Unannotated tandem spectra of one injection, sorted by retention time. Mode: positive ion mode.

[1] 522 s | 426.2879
(426.2875 41);
(349.4091 5);
(317.7690 5);
(283.8955 5);
(276.1608 5);
(234.1562 5);
(229.1745 5);
(136.0637 100);
(123.0780 8);
(122.0760 8);
(101.0619 5);
(97.0284 13);
(84.0830 5);
(67.9628 5)

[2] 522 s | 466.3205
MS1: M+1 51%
(466.3205 100);
(433.0960 8);
(369.2762 8);
(351.2560 10);
(345.0257 8);
(223.1387 8);
(181.1189 5);
(174.0438 5);
(147.9588 5);
(128.9752 5);
(126.0931 5);
(84.0843 5);
(70.0690 5);
(46.0683 5)

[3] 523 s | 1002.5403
(539.7780 100);
(521.0128 100);
(508.9607 100);
(453.8769 100);
(399.2522 100);
(384.1938 100);
(361.3763 100);
(288.9787 100);
(282.7415 100);
(267.9140 100);
(228.1037 100);
(166.0377 100);
(163.8681 100);
(107.9032 100)

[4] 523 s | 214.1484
(195.1615 100);
(116.0728 66);
(110.0732 66);
(95.0645 66);
(93.0527 66);
(84.0882 100);
(83.0668 100);
(81.0478 66);
(78.0732 66);
(71.0678 66);
(70.0679 66);
(69.0342 66);
(67.0576 66);
(58.0662 100)

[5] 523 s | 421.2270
(403.2357 66);
(377.2371 100);
(325.0127 66);
(317.8245 66);
(314.1198 100);
(298.1406 66);
(261.8120 66);
(198.9790 34);
(193.8972 34);
(163.8250 34);
(162.0759 34);
(130.0724 66);
(109.9391 66);
(109.0729 66)

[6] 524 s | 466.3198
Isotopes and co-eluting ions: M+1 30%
(466.3206 100);
(369.2574 9);
(368.0297 6);
(351.2535 9);
(345.0258 6);
(343.0317 6);
(339.9801 6);
(311.3759 6);
(294.1404 6);
(223.1472 6);
(200.9344 6);
(179.1083 6);
(84.0844 6);
(79.9897 6)

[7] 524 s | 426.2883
(426.2910 100);
(354.8871 3);
(351.2562 6);
(303.9856 2);
(276.1588 4);
(258.1365 2);
(250.1030 3);
(179.2118 2);
(136.0672 95);
(123.0798 8);
(122.0715 12);
(101.0606 4);
(97.0299 14);
(84.0818 7)

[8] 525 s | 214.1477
(196.0851 19);
(195.1554 19);
(110.0731 34);
(108.0565 24);
(98.0834 19);
(93.0432 19);
(85.0834 24);
(84.0843 100);
(83.0629 24);
(77.0385 24);
(70.0655 53);
(67.0552 24);
(58.0661 68);
(56.0503 19)

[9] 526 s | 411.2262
(411.2300 61);
(394.1073 61);
(349.2201 61);
(291.1854 100);
(164.1128 78);
(146.1692 61);
(136.0720 39);
(131.0728 39);
(129.1587 39);
(126.0030 39);
(123.0578 39);
(112.1158 39);
(84.0817 61);
(70.0667 61)

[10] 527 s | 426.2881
(426.2849 75);
(351.2506 5);
(276.1540 4);
(162.1348 2);
(136.0671 100);
(123.0812 10);
(122.0745 7);
(119.0378 1);
(101.0676 1);
(97.0326 10);
(94.0327 1);
(91.8824 1);
(85.0290 1);
(84.0856 5)

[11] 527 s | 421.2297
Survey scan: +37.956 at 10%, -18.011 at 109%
(377.2396 100);
(360.1990 33);
(289.1363 25);
(288.1526 25);
(231.1446 33);
(189.1341 17);
(187.1332 25);
(177.1762 17);
(170.1591 17);
(130.0756 42);
(118.1043 17);
(112.0518 54);
(72.0891 17);
(45.9529 17)

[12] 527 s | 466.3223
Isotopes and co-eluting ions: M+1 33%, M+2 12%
(466.3233 100);
(345.0282 4);
(240.1796 4);
(179.1214 2);
(178.0959 2);
(156.8283 2);
(149.0479 2);
(143.0781 2);
(136.0671 2);
(112.0548 2);
(110.0775 2);
(84.0804 4);
(73.0469 2);
(70.0655 2)

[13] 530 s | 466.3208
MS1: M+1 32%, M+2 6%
(466.3218 100);
(369.2560 4);
(368.0363 2);
(351.2548 6);
(345.0427 1);
(343.0304 1);
(304.0800 1);
(240.1744 1);
(223.1400 5);
(184.0788 1);
(127.8424 1);
(126.0973 1);
(112.9981 1);
(84.0827 6)

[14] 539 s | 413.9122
(298.9027 41);
(279.1020 52);
(277.2315 41);
(264.1065 41);
(259.2122 41);
(248.0865 41);
(246.1027 52);
(136.0638 89);
(102.0575 67);
(95.0973 26);
(92.0238 26);
(84.0456 67);
(70.0666 100);
(43.0175 26)

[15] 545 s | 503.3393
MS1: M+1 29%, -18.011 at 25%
(503.3357 100);
(375.2360 12);
(354.0798 5);
(228.1842 5);
(169.1030 5);
(117.1091 3);
(114.8389 3);
(100.0768 5);
(97.0354 3);
(84.0856 4);
(66.0155 3);
(63.9424 3);
(58.0651 3);
(56.9386 3)

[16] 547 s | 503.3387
(503.3352 100);
(444.2628 2);
(375.2383 10);
(354.0901 2);
(290.1836 2);
(228.1755 4);
(169.1010 6);
(135.0606 1);
(122.0791 1);
(117.9103 1);
(117.1059 1);
(102.0575 1);
(100.0795 8);
(98.0360 1)

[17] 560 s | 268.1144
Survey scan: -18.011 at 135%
(251.9909 6);
(250.9969 18);
(232.1027 1);
(223.9853 100);
(196.9697 13);
(180.1799 3);
(176.1114 1);
(136.0637 51);
(85.0328 1);
(73.0264 2);
(59.0501 10);
(57.0330 1)

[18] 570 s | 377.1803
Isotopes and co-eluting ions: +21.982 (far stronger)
(359.1776 39);
(257.0758 100);
(256.8933 52);
(234.9072 39);
(201.0416 26);
(180.9218 26);
(166.0844 26);
(157.1081 26);
(133.0688 26);
(115.0588 26);
(94.0489 26);
(90.9309 26);
(84.0906 26);
(40.9622 26)

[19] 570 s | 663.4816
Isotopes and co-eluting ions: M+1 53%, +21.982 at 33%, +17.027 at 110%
(663.4778 71);
(607.4145 68);
(551.3544 55);
(542.0845 34);
(524.0733 57);
(495.2801 23);
(444.1145 14);
(428.0618 100);
(300.1599 14);
(232.0939 23);
(146.9039 9);
(136.0636 33);
(97.0324 9);
(64.0874 9)

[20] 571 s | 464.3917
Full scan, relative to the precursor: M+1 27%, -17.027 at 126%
(431.1006 41);
(343.0315 100);
(341.0406 41);
(206.0645 27);
(169.1341 27);
(152.1801 27);
(149.0531 41);
(147.0746 27);
(85.1016 27);
(75.0446 27);
(73.0469 27);
(71.0868 41);
(53.0365 27);
(46.0644 69)

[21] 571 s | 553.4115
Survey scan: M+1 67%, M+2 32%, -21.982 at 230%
(553.4164 100);
(313.1962 84);
(312.0482 14);
(281.0637 14);
(276.2825 14);
(263.2053 14);
(231.1233 14);
(222.8659 14);
(217.1771 14);
(184.0699 14);
(124.0608 14);
(121.8914 14);
(97.1074 14);
(60.0435 14)

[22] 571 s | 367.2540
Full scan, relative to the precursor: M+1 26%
(244.1621 100);
(229.1427 17);
(190.0940 17);
(184.0813 17);
(176.1526 43);
(137.9870 17);
(136.0474 9);
(132.0804 9);
(104.9601 9);
(102.0661 9);
(88.9148 9);
(77.0434 9);
(73.9022 9);
(66.9966 9)

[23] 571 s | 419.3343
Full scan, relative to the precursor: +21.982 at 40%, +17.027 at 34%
(365.8919 37);
(257.1010 37);
(213.2455 37);
(165.8747 37);
(149.0325 55);
(131.1324 18);
(122.8584 18);
(114.0722 18);
(104.1094 18);
(103.8816 18);
(85.1094 55);
(71.0879 100);
(57.0702 55);
(43.0563 37)

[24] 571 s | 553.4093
(553.4032 100);
(313.2086 35);
(188.0399 18);
(187.1986 18);
(182.1985 18);
(181.1112 18);
(171.1726 18);
(165.1695 18);
(161.9559 18);
(160.1297 18);
(151.1883 18);
(147.1172 18);
(129.1380 35);
(85.1016 35)

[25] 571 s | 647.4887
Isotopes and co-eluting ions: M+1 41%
(647.4821 100);
(611.7945 5);
(515.1332 5);
(441.3091 5);
(396.9304 5);
(354.0164 5);
(351.3166 5);
(326.2019 5);
(313.1937 5);
(294.9869 5);
(252.8597 5);
(157.9921 5);
(138.0365 5);
(96.1252 5)

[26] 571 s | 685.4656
(685.4685 100);
(647.4929 19);
(607.2077 8);
(515.4299 8);
(450.0375 8);
(430.1062 15);
(429.1187 8);
(356.0899 19);
(355.0909 8);
(342.0275 8);
(290.7396 8);
(281.0637 8);
(222.1007 8);
(193.9401 4)

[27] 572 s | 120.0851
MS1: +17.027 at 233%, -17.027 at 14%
(117.0950 50);
(103.9929 50);
(102.9551 50);
(102.0941 50);
(93.9138 50);
(88.0736 50);
(77.0407 50);
(74.0639 50);
(70.0899 50);
(60.9901 50);
(59.0726 50);
(58.0681 50);
(57.0350 50);
(56.0522 100)

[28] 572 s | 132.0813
(86.1012 10);
(72.0591 10);
(70.0676 10);
(69.0712 39);
(68.0519 10);
(62.9304 100);
(58.0777 10);
(57.0551 10);
(45.0399 8);
(44.0513 65);
(43.9217 8);
(43.0561 30);
(42.0322 8);
(41.0404 20)

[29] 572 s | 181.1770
(181.1730 7);
(166.1493 7);
(165.1418 3);
(125.1097 3);
(124.1167 3);
(98.9772 100);
(84.0814 3);
(83.0870 3);
(71.9517 4);
(69.0467 3);
(57.0753 1);
(56.0511 1);
(54.9862 11);
(41.0413 1)

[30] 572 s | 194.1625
(181.1749 67);
(164.1194 67);
(148.0454 67);
(138.0987 67);
(124.1214 67);
(118.0321 67);
(104.9381 33);
(103.9070 33);
(98.9758 100);
(95.0778 33);
(84.0492 33);
(70.0652 67);
(57.0732 67);
(56.0448 33)

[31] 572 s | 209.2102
(194.1606 100);
(193.1456 100);
(178.1252 50);
(153.1432 50);
(151.0979 25);
(150.1165 25);
(140.1376 25);
(138.1235 25);
(124.8521 25);
(124.0760 50);
(103.0520 25);
(100.1327 25);
(81.0740 25);
(57.9332 25)

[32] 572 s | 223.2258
(223.2281 22);
(209.1741 11);
(167.1617 11);
(152.1448 11);
(149.0320 22);
(134.0333 27);
(88.0248 100);
(71.0995 5);
(66.0758 5);
(60.0629 5);
(57.0679 5);
(56.0501 22);
(44.0513 11);
(43.0192 5)

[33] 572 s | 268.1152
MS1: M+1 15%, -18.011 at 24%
(251.9813 8);
(250.9984 13);
(223.9847 75);
(196.9730 6);
(136.0650 100);
(133.0524 4);
(131.0756 2);
(115.0404 2);
(97.0281 2);
(88.0222 2);
(73.0034 2);
(61.0307 2);
(59.0510 6);
(43.0561 2)

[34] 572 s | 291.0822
(259.1661 50);
(239.8652 50);
(233.0515 50);
(213.2180 50);
(196.9711 100);
(188.1240 50);
(154.1710 50);
(148.9565 50);
(139.0649 50);
(136.0666 100);
(124.0822 50);
(122.9358 50);
(84.0222 50);
(60.0237 50)

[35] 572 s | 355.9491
(343.9262 100);
(342.9287 56);
(287.9035 80);
(242.9374 42);
(227.0660 14);
(194.1176 14);
(191.2343 14);
(161.8230 14);
(159.0337 28);
(102.1367 14);
(96.0780 14);
(88.0736 14);
(76.0288 14);
(64.9282 14)

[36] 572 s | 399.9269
(358.8946 37);
(331.8958 28);
(251.1075 100);
(250.1041 37);
(151.8555 18);
(137.0717 18);
(136.0666 37);
(113.9592 9);
(108.9066 46);
(102.0586 18);
(98.0329 18);
(97.0309 37);
(61.0120 18);
(56.0564 9)

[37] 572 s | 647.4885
(414.7444 100);
(379.4689 100);
(375.7848 100);
(372.8401 100);
(342.7128 100);
(323.3262 100);
(251.1053 100);
(243.2726 100);
(233.7815 100);
(207.8672 100);
(189.2262 100);
(169.9313 100);
(137.0685 100);
(129.0657 100)

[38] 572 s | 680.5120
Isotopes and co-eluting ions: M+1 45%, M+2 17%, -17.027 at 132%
(665.1282 4);
(663.4801 100);
(647.4904 13);
(607.4133 34);
(568.3080 4);
(551.3500 11);
(495.2916 4);
(198.9920 2);
(196.1691 2);
(190.1437 2);
(162.8526 2);
(149.0097 2);
(58.0017 2);
(45.0314 2)

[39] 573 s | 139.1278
(139.1262 67);
(123.0995 33);
(93.0496 100);
(83.0626 33);
(82.0513 67);
(81.0500 67);
(78.0319 33);
(77.0395 67);
(71.9541 33);
(67.0355 33);
(63.0240 33);
(56.9671 100);
(48.9604 29);
(44.0345 29)

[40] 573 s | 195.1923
(195.1920 100);
(180.1699 38);
(139.1295 38);
(138.1235 38);
(118.0306 38);
(108.0518 19);
(105.0072 19);
(96.0739 19);
(95.0709 19);
(93.0442 19);
(83.0524 19);
(81.0715 19);
(62.0638 19);
(45.0352 19)

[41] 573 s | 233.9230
(207.8774 17);
(179.8739 17);
(173.0877 70);
(155.0710 100);
(151.8659 33);
(135.1060 17);
(127.0760 17);
(111.0465 76);
(110.0727 33);
(99.0486 17);
(89.0656 17);
(87.0466 17);
(83.0549 25);
(45.0342 53)

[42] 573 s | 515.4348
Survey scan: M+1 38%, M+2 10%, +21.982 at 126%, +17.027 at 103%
(407.2485 33);
(399.8687 33);
(325.0417 33);
(318.7182 33);
(285.3362 33);
(271.7543 33);
(234.0717 33);
(209.7518 33);
(143.0171 100);
(122.0151 33);
(115.0284 67);
(111.0436 67);
(89.0059 33);
(83.0485 33)

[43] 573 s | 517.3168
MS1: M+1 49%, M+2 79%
(517.3186 100);
(515.2079 17);
(391.9328 17);
(375.3599 17);
(333.1746 14);
(332.9925 14);
(331.8318 14);
(314.7040 17);
(271.1662 17);
(260.1036 17);
(183.1266 17);
(143.0187 34);
(99.0919 17);
(55.0175 34)

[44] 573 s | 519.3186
(519.3151 100);
(517.3154 16);
(416.6700 8);
(407.8925 8);
(406.1998 8);
(383.3003 8);
(367.7505 8);
(295.9787 16);
(207.2295 8);
(201.7612 8);
(160.8234 8);
(142.0841 8);
(122.1052 8);
(78.0866 8)

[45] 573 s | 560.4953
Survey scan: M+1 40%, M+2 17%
(524.8060 10);
(519.4400 10);
(519.3279 10);
(507.8370 10);
(499.9659 10);
(432.0362 10);
(365.1490 10);
(331.4095 9);
(255.9589 10);
(155.0273 10);
(136.0650 10);
(100.0216 10);
(68.9638 10);
(46.0643 100)

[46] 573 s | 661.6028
(613.0338 100);
(563.8809 100);
(559.6340 100);
(544.9175 100);
(520.0648 100);
(498.6909 100);
(456.4026 100);
(455.4603 100);
(409.2845 100);
(344.3225 100);
(339.0749 100);
(267.3037 100);
(124.1151 100);
(61.0680 100)

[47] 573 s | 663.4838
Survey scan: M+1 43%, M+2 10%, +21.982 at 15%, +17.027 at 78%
(663.4764 93);
(661.6063 21);
(607.4133 100);
(551.3665 54);
(524.0819 11);
(495.2854 21);
(439.2138 11);
(428.0348 16);
(188.8861 5);
(136.0650 11);
(135.0064 5);
(128.8662 5);
(99.0388 5);
(48.9623 5)

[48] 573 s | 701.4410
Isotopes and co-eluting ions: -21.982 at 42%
(701.4496 100);
(674.4428 50);
(663.4946 75);
(607.4133 100);
(551.3632 50);
(446.1209 25);
(445.7826 25);
(422.2856 25);
(382.2142 25);
(372.1132 50);
(324.0721 25);
(271.2403 25);
(226.2134 25);
(41.9639 25)

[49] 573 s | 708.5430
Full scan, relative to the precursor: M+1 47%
(708.5432 26);
(672.7759 8);
(663.4801 100);
(607.4410 30);
(551.3500 11);
(364.8805 4);
(329.1390 4);
(314.8736 4);
(290.6858 8);
(257.9435 4);
(250.2842 4);
(236.1145 4);
(106.1031 8);
(46.0662 8)

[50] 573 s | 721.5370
(708.5245 40);
(663.4873 100);
(607.4236 60);
(495.2854 40);
(350.6570 20);
(342.2212 20);
(330.8495 20);
(317.3899 20);
(303.9892 20);
(277.1254 20);
(272.3408 20);
(192.7767 20);
(164.8350 20);
(150.0786 20)

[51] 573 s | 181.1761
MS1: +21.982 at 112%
(181.1789 30);
(136.0324 6);
(135.0572 6);
(125.1099 12);
(107.0928 6);
(106.1467 6);
(98.9788 100);
(97.0006 6);
(96.0713 6);
(83.0909 6);
(71.9602 6);
(57.0712 6);
(54.9884 12);
(54.0389 12)

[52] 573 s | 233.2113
(190.1614 67);
(136.0668 33);
(135.0523 33);
(134.1019 100);
(124.1075 33);
(117.1241 33);
(106.9852 33);
(98.9816 100);
(86.0296 33);
(84.0146 33);
(81.0286 33);
(53.8934 33);
(49.0234 33);
(40.0446 33)

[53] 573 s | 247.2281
(204.1841 31);
(136.0652 100);
(112.0040 31);
(84.0390 15);
(71.0522 15);
(70.0136 15);
(66.0428 15);
(64.9702 15);
(58.0778 15);
(57.0340 31);
(56.0512 15);
(49.0372 15);
(44.0373 15);
(42.9861 31)

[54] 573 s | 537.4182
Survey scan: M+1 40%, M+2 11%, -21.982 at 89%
(537.4185 100);
(416.0483 4);
(342.0320 3);
(327.9753 3);
(326.9758 3);
(299.3300 3);
(299.0675 3);
(282.2920 4);
(282.0630 12);
(281.2964 3);
(281.0607 11);
(148.0730 3);
(147.1152 3);
(143.0240 4)

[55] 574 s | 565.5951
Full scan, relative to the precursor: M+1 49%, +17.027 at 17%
(537.4120 100);
(327.3521 28);
(321.1067 28);
(310.3220 28);
(299.3130 41);
(282.2967 41);
(281.3082 28);
(233.7411 14);
(224.9915 14);
(220.1922 14);
(194.1844 14);
(178.8578 14);
(163.1507 14);
(158.0907 14)

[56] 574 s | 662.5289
(662.5330 100);
(566.8726 37);
(266.2780 19);
(252.2338 19);
(235.9076 19);
(235.1570 19);
(225.8968 37);
(193.1518 19);
(181.9099 19);
(166.9658 19);
(164.8316 19);
(161.0875 19);
(154.0404 19);
(119.9640 37)

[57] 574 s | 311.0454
(255.1527 50);
(251.0033 50);
(223.9850 100);
(199.0875 50);
(198.0873 50);
(154.8508 25);
(150.1770 25);
(147.1305 25);
(144.8686 25);
(134.0872 25);
(128.0858 25);
(127.0762 25);
(99.0725 50);
(46.0672 50)

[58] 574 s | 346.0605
(178.9687 5);
(176.9944 9);
(175.1241 5);
(175.0051 14);
(165.1132 5);
(163.0771 9);
(161.0073 5);
(152.0549 5);
(149.0957 9);
(139.0419 9);
(138.0692 5);
(136.0586 5);
(134.0368 5);
(98.9858 100)

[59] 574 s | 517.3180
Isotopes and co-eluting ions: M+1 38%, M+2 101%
(517.3194 100);
(277.9288 17);
(277.3247 17);
(163.9127 8);
(161.1178 8);
(160.0706 8);
(159.1846 8);
(158.8231 8);
(150.1478 8);
(145.1800 8);
(143.1232 8);
(143.0190 8);
(141.9989 8);
(138.8547 17)

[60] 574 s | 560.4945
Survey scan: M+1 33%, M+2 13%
(525.9117 12);
(517.3034 17);
(329.9048 6);
(329.2313 6);
(328.2630 6);
(323.8398 6);
(319.9719 6);
(318.9069 6);
(282.9228 12);
(156.0827 12);
(143.0206 12);
(87.0703 12);
(48.9683 12);
(46.0662 100)

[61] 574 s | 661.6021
(661.6000 100);
(587.9579 13);
(576.4119 13);
(452.5533 13);
(368.7867 13);
(362.6617 13);
(227.8358 6);
(227.1405 6);
(226.8271 6);
(223.8799 6);
(222.2259 6);
(222.0060 6);
(182.1013 6);
(115.9680 13)

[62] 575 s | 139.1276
(139.1280 33);
(124.1027 51);
(123.0934 84);
(121.0423 22);
(109.0798 17);
(95.0614 22);
(93.0457 28);
(83.0627 28);
(82.0539 28);
(81.0488 11);
(68.0508 11);
(66.0393 11);
(56.9650 100);
(42.0332 11)

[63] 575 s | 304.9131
(270.1030 60);
(243.1348 60);
(226.1037 60);
(185.0813 60);
(184.0789 100);
(150.0581 60);
(125.0046 60);
(120.0563 60);
(112.0902 40);
(111.1192 40);
(110.0728 100);
(86.0960 40);
(83.0640 40);
(40.9658 40)

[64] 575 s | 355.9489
(344.9203 7);
(343.9240 56);
(342.9317 77);
(332.9364 7);
(315.9172 24);
(314.9213 20);
(287.9014 100);
(278.9065 7);
(242.9332 18);
(198.2435 7);
(178.0973 7);
(112.0828 7);
(64.9283 18);
(50.0382 7)

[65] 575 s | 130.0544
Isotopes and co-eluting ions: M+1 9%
(103.0607 12);
(102.0488 12);
(94.9053 12);
(85.0288 12);
(84.0828 100);
(70.0677 47);
(57.0722 23);
(56.0522 58);
(46.9643 10);
(45.0352 10);
(44.0140 23);
(43.0165 23);
(42.0332 12);
(41.0396 47)

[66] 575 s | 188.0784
(146.9208 100);
(114.0989 50);
(112.1170 50);
(104.9540 50);
(100.0807 50);
(97.9969 50);
(97.0739 100);
(84.0918 50);
(83.0384 50);
(79.0546 50);
(72.0842 100);
(68.0508 50);
(62.9315 50);
(58.0671 100)

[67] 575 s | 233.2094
(227.9629 50);
(190.8480 50);
(190.1671 100);
(185.8143 50);
(136.1225 50);
(116.0179 50);
(113.9398 50);
(96.9590 50);
(85.0301 50);
(81.9496 50);
(77.0778 50);
(59.0500 50);
(46.0662 100);
(42.9796 50)

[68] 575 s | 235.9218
(209.8823 57);
(181.8699 43);
(153.8660 100);
(148.0986 14);
(136.0700 28);
(131.1546 14);
(123.0778 14);
(122.0991 14);
(111.0555 14);
(110.0773 14);
(88.0407 14);
(87.0453 28);
(84.0467 14);
(72.0627 14)

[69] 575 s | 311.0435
(250.9987 100);
(223.9870 67);
(204.0294 33);
(196.8273 33);
(181.0748 33);
(165.1059 67);
(158.1666 33);
(135.1339 33);
(130.0608 33);
(128.0746 67);
(111.0481 33);
(85.0352 33);
(70.0300 33);
(46.0700 33)

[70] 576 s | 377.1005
(377.1021 100);
(295.2155 50);
(263.8708 50);
(257.0913 100);
(239.0803 50);
(215.0609 50);
(193.1068 50);
(187.0366 50);
(186.1459 50);
(184.8329 50);
(167.9933 50);
(157.0832 50);
(129.1201 50);
(72.0007 100)

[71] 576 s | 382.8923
(359.7128 50);
(304.9139 100);
(296.7580 100);
(266.8836 50);
(256.1795 50);
(249.7955 50);
(242.7887 100);
(197.1843 50);
(182.0918 50);
(163.9468 50);
(157.1713 50);
(131.0725 50);
(129.8461 50);
(56.9321 50)

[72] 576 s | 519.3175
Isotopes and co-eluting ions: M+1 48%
(519.3124 100);
(404.9577 13);
(392.7600 13);
(373.0277 13);
(224.8291 6);
(219.0299 6);
(195.0097 6);
(186.0328 13);
(167.9058 6);
(156.0896 6);
(152.8826 6);
(133.0152 6);
(119.9839 6);
(79.9442 6)

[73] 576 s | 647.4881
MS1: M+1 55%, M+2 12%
(647.4839 100);
(645.5150 6);
(519.3124 4);
(241.9988 2);
(223.7410 2);
(223.1507 2);
(217.2241 2);
(211.0424 2);
(207.0537 2);
(152.8687 2);
(152.1086 2);
(149.9738 2);
(147.9259 2);
(83.0947 2)

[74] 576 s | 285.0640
(268.1088 64);
(253.0736 100);
(223.9933 38);
(215.9315 25);
(153.0582 25);
(149.1334 25);
(137.0719 25);
(136.0635 25);
(85.0339 25);
(71.0866 25);
(70.8841 25);
(57.0244 25);
(45.0333 25);
(41.0396 25)

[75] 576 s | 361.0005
(338.0538 100);
(315.1508 100);
(304.0189 100);
(274.1182 100);
(265.0067 100);
(239.1890 100);
(235.0965 100);
(216.0430 100);
(214.8528 100);
(188.0779 100);
(171.8255 100);
(157.0797 100);
(117.0586 100);
(99.0417 100)

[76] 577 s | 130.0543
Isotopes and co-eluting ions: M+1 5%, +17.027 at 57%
(103.0593 10);
(95.0107 5);
(85.0288 5);
(84.0828 100);
(77.0420 7);
(74.1003 5);
(70.0653 30);
(67.0551 7);
(57.0711 12);
(56.0501 32);
(50.9158 5);
(44.0140 5);
(43.0202 5);
(41.0387 47)

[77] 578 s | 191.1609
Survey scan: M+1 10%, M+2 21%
(159.1065 4);
(148.1173 100);
(134.0969 5);
(133.0963 4);
(132.0897 14);
(120.0840 4);
(108.9067 57);
(91.0582 2);
(81.0424 2);
(74.0277 2);
(70.0712 2);
(59.0532 2);
(44.0541 4);
(41.0387 2)

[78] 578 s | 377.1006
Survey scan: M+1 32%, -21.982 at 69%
(377.1048 100);
(369.8235 40);
(359.1745 60);
(354.1688 40);
(317.9888 40);
(305.1274 40);
(289.9461 40);
(257.0823 40);
(240.9483 40);
(238.8565 40);
(233.2298 40);
(193.1048 40);
(138.1054 40);
(46.0643 40)

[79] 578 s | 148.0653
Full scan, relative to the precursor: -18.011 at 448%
(132.0832 5);
(106.9038 20);
(102.0559 5);
(85.0858 17);
(84.0467 100);
(71.0451 3);
(70.0288 3);
(68.0577 3);
(67.0539 3);
(64.9282 3);
(57.0573 5);
(56.0512 32);
(42.0368 5);
(41.0396 8)

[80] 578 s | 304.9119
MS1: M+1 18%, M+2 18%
(270.1006 100);
(243.1085 67);
(232.1194 67);
(174.8247 67);
(153.0703 67);
(150.0547 100);
(121.0407 67);
(114.0688 67);
(110.0728 100);
(87.1030 33);
(84.0480 67);
(65.8967 33);
(60.9386 33);
(46.0662 33)

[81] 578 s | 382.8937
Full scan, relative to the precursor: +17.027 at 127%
(304.9114 100);
(121.0345 50);
(110.0772 50);
(109.0167 50);
(105.8673 100);
(101.9693 50);
(101.0348 50);
(91.0595 100);
(88.0552 50);
(78.0096 50);
(72.9950 50);
(66.0759 50);
(64.0963 50);
(51.9144 50)

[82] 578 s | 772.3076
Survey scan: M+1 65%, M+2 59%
(676.8544 50);
(673.4838 50);
(572.8337 50);
(369.1347 100);
(333.2339 25);
(325.3969 25);
(295.1164 75);
(271.1433 50);
(261.8338 75);
(257.1747 25);
(254.9550 25);
(246.9870 25);
(245.9985 25);
(221.0959 100)

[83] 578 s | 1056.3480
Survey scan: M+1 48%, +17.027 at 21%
(1056.3347 100);
(1038.9358 25);
(1020.7786 25);
(1002.7547 25);
(782.0869 25);
(766.9041 25);
(718.3788 25);
(561.2480 25);
(520.7449 25);
(427.3579 25);
(357.0708 38);
(335.1324 25);
(334.9138 25);
(320.8396 25)

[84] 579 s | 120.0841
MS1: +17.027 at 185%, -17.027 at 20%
(118.0751 20);
(115.9226 20);
(109.8504 20);
(103.9530 20);
(102.0929 40);
(77.0421 40);
(74.0665 40);
(59.0522 20);
(58.0660 40);
(57.0361 17);
(56.0512 100);
(47.0241 17);
(42.0277 17);
(40.9361 17)

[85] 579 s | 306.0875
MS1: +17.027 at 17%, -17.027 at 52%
(306.0860 100);
(176.2120 50);
(171.1356 50);
(163.1041 50);
(156.8792 50);
(152.1001 50);
(140.0164 50);
(133.1094 50);
(130.0577 50);
(85.0431 50);
(84.0494 100);
(76.0400 50);
(63.0498 50);
(57.0255 50)

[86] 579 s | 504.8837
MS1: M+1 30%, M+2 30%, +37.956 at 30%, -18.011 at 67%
(411.0072 50);
(408.0381 50);
(344.9023 50);
(327.9831 50);
(317.8338 50);
(309.2808 50);
(298.1933 50);
(251.8502 50);
(243.9707 50);
(227.9525 50);
(195.2298 50);
(124.9481 100);
(75.0664 50);
(48.9556 50)

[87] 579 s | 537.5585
(417.0352 100);
(299.3083 100);
(283.0529 50);
(282.2614 50);
(282.0631 100);
(281.0703 100);
(262.1935 50);
(260.2469 50);
(223.7475 50);
(223.0774 50);
(169.0479 50);
(147.0692 50);
(73.0468 50);
(67.9002 50)

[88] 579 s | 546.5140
(546.5109 100);
(537.4188 67);
(529.9062 67);
(509.4481 67);
(212.9087 33);
(211.1079 33);
(206.9751 33);
(190.9317 33);
(165.0970 33);
(157.1838 33);
(144.9093 33);
(142.9316 33);
(86.1013 33);
(82.1087 33)

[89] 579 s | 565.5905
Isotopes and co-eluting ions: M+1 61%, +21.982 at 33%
(565.5953 100);
(506.8409 67);
(327.3522 67);
(310.3246 67);
(309.3475 67);
(299.3228 67);
(282.2921 67);
(281.3059 67);
(221.9328 67);
(134.0954 33);
(133.0932 33);
(132.9035 33);
(129.8927 33);
(114.8674 33)

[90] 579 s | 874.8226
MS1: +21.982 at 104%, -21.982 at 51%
(874.8210 75);
(779.3979 50);
(603.5828 75);
(577.5430 50);
(575.5318 100);
(551.0871 50);
(506.6669 50);
(275.1712 50);
(258.2263 50);
(216.7937 50);
(183.8694 25);
(181.0636 25);
(179.9327 25);
(153.1227 50)

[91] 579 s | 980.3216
(964.9969 100);
(909.0602 100);
(503.1364 100);
(325.2046 100);
(261.9888 100);
(257.9870 50);
(255.0586 50);
(241.0948 50);
(220.2736 50);
(215.8470 50);
(209.0973 50);
(201.0197 50);
(155.0696 100);
(152.0515 100)

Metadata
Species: Homo sapiens
Acquired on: ABI Sciex 6600 TripleTOF
Genotype: wild type
Strain: MCF-7
Material: breast cancer cells
Sample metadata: treatment: Wild-type; sample source: MCF-7 cell; chromatography: Reversed phase; ACQUITY UPLC BEH Amide (100 x 2.1mm,1.7um)
Dataset: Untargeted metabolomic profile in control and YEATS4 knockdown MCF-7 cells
